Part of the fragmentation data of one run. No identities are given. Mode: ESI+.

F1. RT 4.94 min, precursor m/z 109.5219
BEGIN PEAKS
	67.0548	2
	72.9377	3
	74.9981	3
	77.9992	11
	86.0068	3
	87.0045	100
	90.9482	2
	96.0097	14
	98.0139	4
END PEAKS

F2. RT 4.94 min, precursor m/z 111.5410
BEGIN PEAKS
	78.9993	6
	79.9974	4
	88.0046	77
	89.0024	100
	97.0099	46
	98.0076	54
	100.0139	4
	107.0127	2
END PEAKS

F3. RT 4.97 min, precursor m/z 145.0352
BEGIN PEAKS
	60.9871	4
	62.9297	7
	78.9975	7
	97.0080	10
	103.9558	2
	104.0088	4
	121.9663	17
	122.0193	100
	140.0299	3
	145.0352	10
END PEAKS

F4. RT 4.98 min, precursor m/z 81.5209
BEGIN PEAKS
	53.0392	19
	54.0345	31
	56.9655	31
	79.0548	100
END PEAKS

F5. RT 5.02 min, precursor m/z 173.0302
BEGIN PEAKS
	80.9931	5
	90.9036	4
	97.0080	4
	99.0036	29
	104.0089	6
	122.0193	100
	131.9298	2
	132.0035	40
	145.0351	11
	149.9404	5
	150.0141	99
	173.0300	16
END PEAKS

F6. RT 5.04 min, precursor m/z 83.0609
BEGIN PEAKS
	55.0549	26
	65.9448	6
	83.0608	100
END PEAKS

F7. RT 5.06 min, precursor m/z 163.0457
BEGIN PEAKS
	80.9308	2
	80.9455	14
	98.9559	4
	105.0338	12
	116.9663	22
	117.0702	2
	121.9568	3
	122.0192	8
	138.0341	7
	139.9821	46
	140.0297	100
	145.0648	2
	163.0458	52
END PEAKS

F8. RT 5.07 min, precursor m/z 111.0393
BEGIN PEAKS
	78.9993	3
	88.0046	100
	97.0098	58
	106.0149	3
END PEAKS

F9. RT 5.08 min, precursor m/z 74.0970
BEGIN PEAKS
	56.0502	5
	57.0342	3
	57.0706	13
	74.0969	100
END PEAKS

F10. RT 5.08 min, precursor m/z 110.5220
BEGIN PEAKS
	77.9992	4
	78.9994	4
	87.0044	29
	88.0047	100
	96.0096	3
	97.0099	52
	106.0151	3
END PEAKS

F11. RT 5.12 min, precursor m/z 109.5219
BEGIN PEAKS
	72.9376	3
	74.9980	3
	77.9992	12
	86.0070	3
	87.0044	100
	96.0097	13
	98.0140	5
END PEAKS

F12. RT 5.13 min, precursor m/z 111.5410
BEGIN PEAKS
	78.9994	5
	79.9971	4
	88.0047	84
	89.0023	100
	97.0099	44
	98.0076	67
END PEAKS

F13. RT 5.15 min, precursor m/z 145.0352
BEGIN PEAKS
	60.9871	5
	62.9297	7
	78.9976	6
	97.0079	9
	103.9559	3
	104.0089	4
	121.9662	21
	122.0193	100
	140.0297	4
	145.0351	12
END PEAKS

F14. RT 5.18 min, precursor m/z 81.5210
BEGIN PEAKS
	53.0394	13
	54.0346	24
	56.9655	23
	79.0548	100
END PEAKS

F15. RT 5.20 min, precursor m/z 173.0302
BEGIN PEAKS
	80.9932	5
	90.9036	4
	97.0079	3
	99.0036	29
	104.0089	6
	122.0193	99
	131.9297	3
	132.0036	42
	145.0352	11
	149.9403	3
	150.0141	100
	173.0301	16
END PEAKS

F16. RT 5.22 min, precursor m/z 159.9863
BEGIN PEAKS
	56.9656	3
	73.0288	3
	78.9311	15
	78.9502	3
	91.0547	2
	96.9414	7
	105.0701	6
	114.9713	4
	119.0854	3
	119.9572	28
	120.0235	8
	133.0647	6
	133.1012	2
	137.9680	7
	137.9868	8
	138.0341	100
END PEAKS

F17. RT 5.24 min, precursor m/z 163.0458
BEGIN PEAKS
	80.9308	2
	80.9455	14
	98.9558	4
	105.0337	11
	107.0855	2
	116.9663	20
	121.9568	3
	122.0193	7
	138.0342	8
	139.9821	39
	140.0297	100
	163.0459	57
END PEAKS

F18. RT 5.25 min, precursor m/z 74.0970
BEGIN PEAKS
	56.0502	5
	57.0342	2
	57.0706	14
	74.0970	100
END PEAKS

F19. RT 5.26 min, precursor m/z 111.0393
BEGIN PEAKS
	78.9992	3
	88.0046	100
	97.0098	59
	100.0145	3
	106.0152	3
END PEAKS

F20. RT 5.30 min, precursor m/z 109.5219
BEGIN PEAKS
	67.0549	2
	72.9376	3
	74.9982	3
	77.9992	13
	86.0069	2
	87.0044	100
	90.9481	2
	96.0096	13
	98.0138	6
END PEAKS

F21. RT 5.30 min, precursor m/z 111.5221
BEGIN PEAKS
	57.9354	3
	78.9992	4
	88.0046	100
	89.0023	58
	97.0099	58
	98.0076	33
	100.0150	3
	106.0152	3
END PEAKS

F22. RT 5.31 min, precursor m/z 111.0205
BEGIN PEAKS
	78.9994	3
	88.0046	100
	97.0098	56
	106.0151	3
	111.0204	3
END PEAKS

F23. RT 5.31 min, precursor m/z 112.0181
BEGIN PEAKS
	79.9970	3
	88.0046	6
	89.0024	100
	97.0099	3
	98.0076	51
	107.0128	4
	112.0182	3
END PEAKS

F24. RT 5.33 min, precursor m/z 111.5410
BEGIN PEAKS
	57.9355	3
	59.9310	3
	79.9970	4
	88.0046	75
	89.0023	100
	97.0099	47
	98.0075	49
	106.0151	4
	107.0127	4
END PEAKS

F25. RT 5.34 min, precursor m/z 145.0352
BEGIN PEAKS
	60.9872	4
	62.9297	9
	78.9975	6
	97.0079	10
	103.9558	3
	104.0089	4
	121.9663	22
	122.0193	100
	140.0298	4
	145.0351	12
END PEAKS

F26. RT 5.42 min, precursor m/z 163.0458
BEGIN PEAKS
	80.9455	11
	98.9557	3
	105.0337	11
	107.0857	2
	116.9663	17
	121.9570	4
	122.0192	7
	138.0340	7
	139.9821	37
	140.0297	100
	163.0458	59
END PEAKS

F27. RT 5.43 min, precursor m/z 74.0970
BEGIN PEAKS
	56.0502	5
	57.0342	2
	57.0706	14
	74.0970	100
END PEAKS

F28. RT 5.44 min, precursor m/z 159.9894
BEGIN PEAKS
	56.9655	3
	73.0289	4
	78.9310	22
	78.9501	3
	96.9414	5
	105.0702	7
	114.9709	3
	119.0858	3
	119.9571	38
	120.0236	8
	133.0646	8
	133.1012	3
	137.9678	9
	137.9868	9
	138.0341	100
END PEAKS

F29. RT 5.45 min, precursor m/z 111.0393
BEGIN PEAKS
	78.9993	4
	88.0047	100
	97.0099	52
	106.0150	2
END PEAKS

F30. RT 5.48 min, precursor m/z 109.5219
BEGIN PEAKS
	72.9377	4
	74.9982	3
	77.9992	12
	86.0070	3
	87.0045	100
	90.9480	2
	96.0097	10
	98.0139	5
END PEAKS

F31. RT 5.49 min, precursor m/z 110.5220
BEGIN PEAKS
	77.9991	3
	78.9994	2
	87.0044	26
	88.0046	100
	96.0096	3
	97.0098	57
	106.0151	4
END PEAKS

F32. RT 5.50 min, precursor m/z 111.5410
BEGIN PEAKS
	57.9354	3
	78.9993	5
	88.0046	94
	89.0023	100
	97.0099	53
	98.0076	53
	100.0141	4
END PEAKS

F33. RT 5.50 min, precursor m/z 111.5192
BEGIN PEAKS
	57.9355	2
	78.9992	5
	79.9970	2
	88.0046	100
	89.0023	60
	97.0099	47
	98.0075	30
	100.0148	4
	106.0151	2
END PEAKS

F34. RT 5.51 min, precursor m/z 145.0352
BEGIN PEAKS
	60.9871	4
	62.9297	11
	78.9975	6
	97.0079	10
	103.9558	4
	104.0087	4
	121.9662	28
	122.0193	100
	140.0298	5
	145.0351	14
END PEAKS

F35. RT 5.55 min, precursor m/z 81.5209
BEGIN PEAKS
	53.0393	27
	54.0345	35
	56.9655	11
	79.0547	100
END PEAKS

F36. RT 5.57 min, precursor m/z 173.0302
BEGIN PEAKS
	78.9976	2
	80.9931	5
	90.9036	4
	97.0080	4
	99.0036	31
	104.0088	6
	122.0193	100
	131.9297	3
	132.0036	43
	145.0352	13
	149.9403	4
	150.0141	94
	173.0300	19
END PEAKS

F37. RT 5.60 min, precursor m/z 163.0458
BEGIN PEAKS
	80.9308	2
	80.9456	10
	98.9560	3
	105.0338	11
	116.9663	17
	121.9569	5
	122.0194	6
	138.0341	7
	139.9821	31
	140.0298	100
	163.0459	59
END PEAKS

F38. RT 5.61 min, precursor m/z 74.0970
BEGIN PEAKS
	56.0502	4
	57.0342	2
	57.0706	13
	74.0970	100
END PEAKS

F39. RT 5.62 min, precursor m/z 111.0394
BEGIN PEAKS
	78.9993	4
	88.0047	100
	97.0099	60
	106.0151	2
END PEAKS

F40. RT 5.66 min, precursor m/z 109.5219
BEGIN PEAKS
	67.0548	2
	71.9407	2
	72.9378	3
	74.9981	2
	77.9993	11
	86.0068	2
	87.0045	100
	90.9480	2
	96.0097	12
	98.0138	5
END PEAKS

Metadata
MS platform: Q Exactive
Method: polar C18, positive mode, Q Exactive
Run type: blank
Data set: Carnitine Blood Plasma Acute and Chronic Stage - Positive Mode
